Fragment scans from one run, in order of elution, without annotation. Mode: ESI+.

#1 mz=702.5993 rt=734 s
(702.5996,999);(701.4166,23);(701.5666,18).

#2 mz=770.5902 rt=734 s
(702.5996,999);(703.6063,480);(704.6058,114).

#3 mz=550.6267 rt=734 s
(550.6289,999);(157.1012,48);(121.1032,39);(298.3440,33);(159.1157,30);(177.1631,30);(173.1315,28);(171.1195,24);(189.1684,23).

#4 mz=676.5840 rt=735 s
(676.5856,999);(662.6069,283);(262.2542,150);(280.2670,134);(298.2725,102);(644.6034,65);(663.6017,53);(424.3831,38);(263.2337,29);(107.0867,26).

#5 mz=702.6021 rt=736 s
(702.6016,999);(698.9578,43).

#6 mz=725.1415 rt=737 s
(725.1432,999);(685.4325,697);(686.4376,360);(394.2451,101);(687.4470,86);(452.2842,81);(709.8106,73);(510.3410,71);(135.0038,68);(655.5199,63).

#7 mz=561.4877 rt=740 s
(561.4867,999);(559.5188,500);(425.2154,78);(559.3788,60);(426.2129,53);(305.2512,49);(197.0757,41);(559.4503,38).

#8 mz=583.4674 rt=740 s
(327.2270,999);(583.4663,598);(301.2106,549);(328.2304,154);(302.2163,88);(580.4907,36).

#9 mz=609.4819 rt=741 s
(327.2262,999);(609.4833,382);(328.2307,169);(135.0051,47).

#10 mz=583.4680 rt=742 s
(327.2274,999);(583.4651,611);(301.2121,545);(328.2295,182);(302.2151,118).

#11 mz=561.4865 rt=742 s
(561.4897,999);(559.5155,348);(425.2147,54);(559.3759,44);(542.4922,41);(262.2570,37);(559.4418,36);(305.2444,31).

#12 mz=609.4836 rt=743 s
(327.2278,999);(609.4855,458);(328.2284,224).

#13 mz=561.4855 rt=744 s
(559.5215,999);(262.2542,166);(425.2200,154);(542.4892,148);(559.3723,140);(559.4244,107);(282.2769,64).

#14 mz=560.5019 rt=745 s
(560.5042,999);(425.2165,105);(135.0031,93);(262.2545,86);(542.4885,60);(308.2919,50);(123.0435,34).

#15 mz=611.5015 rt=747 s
(611.5011,999);(325.2102,291);(609.4824,242);(329.2410,152);(609.3384,107);(331.2633,90);(327.2231,88);(326.2180,68);(303.2294,66).

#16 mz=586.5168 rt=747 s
(586.5148,999);(583.4672,67);(584.4736,52);(303.2303,51);(308.2932,45).

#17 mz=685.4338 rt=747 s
(685.4364,999);(685.5725,107).

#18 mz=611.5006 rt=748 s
(611.5005,999);(331.2632,179);(325.2172,135);(609.4867,128);(329.2462,86);(609.3354,73);(326.2193,45);(303.2271,39);(327.2204,33);(330.2399,29).

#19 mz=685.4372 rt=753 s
(617.5114,999);(685.4349,452);(618.5163,449);(619.5104,69);(549.4582,36).

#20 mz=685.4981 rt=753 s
(617.5114,999);(618.5132,470);(619.5192,123);(90.9784,44);(682.5623,40);(617.4420,35);(618.4523,30).

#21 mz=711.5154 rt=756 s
(643.5291,999);(644.5297,332);(645.5349,102).

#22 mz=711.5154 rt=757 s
(643.5273,999);(644.5305,497);(645.5365,105);(643.4484,59);(90.9781,31).

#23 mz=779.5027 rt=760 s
(643.5272,999);(644.5304,331);(645.5315,127);(158.9646,50);(90.9786,31).

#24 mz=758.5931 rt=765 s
(690.6018,999);(691.6014,462);(692.6084,131);(755.4547,104);(756.4814,97);(691.5456,83);(756.9944,75);(712.5822,54);(619.5199,52);(135.0044,47).

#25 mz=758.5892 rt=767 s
(690.5974,999);(691.6042,460);(756.4937,143);(756.9891,105);(135.0073,97);(692.6199,96);(755.4572,82);(643.5231,74).

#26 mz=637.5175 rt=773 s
(637.5174,999);(335.2919,153);(303.2315,58);(336.2978,57);(135.0062,42);(263.2379,36);(181.0808,29).

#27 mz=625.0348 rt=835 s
(622.0289,999);(623.0321,179);(540.0068,106);(477.9887,40);(558.0168,37).

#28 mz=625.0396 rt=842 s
(622.0334,999);(623.0359,179);(540.0096,108);(477.9926,38);(558.0200,34).

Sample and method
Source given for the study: food metagenome
Mass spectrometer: maXis
Material: food and beverage
Extract: ethanol
Method: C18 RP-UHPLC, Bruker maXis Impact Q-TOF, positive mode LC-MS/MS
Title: Global Foodomics dataset 3500
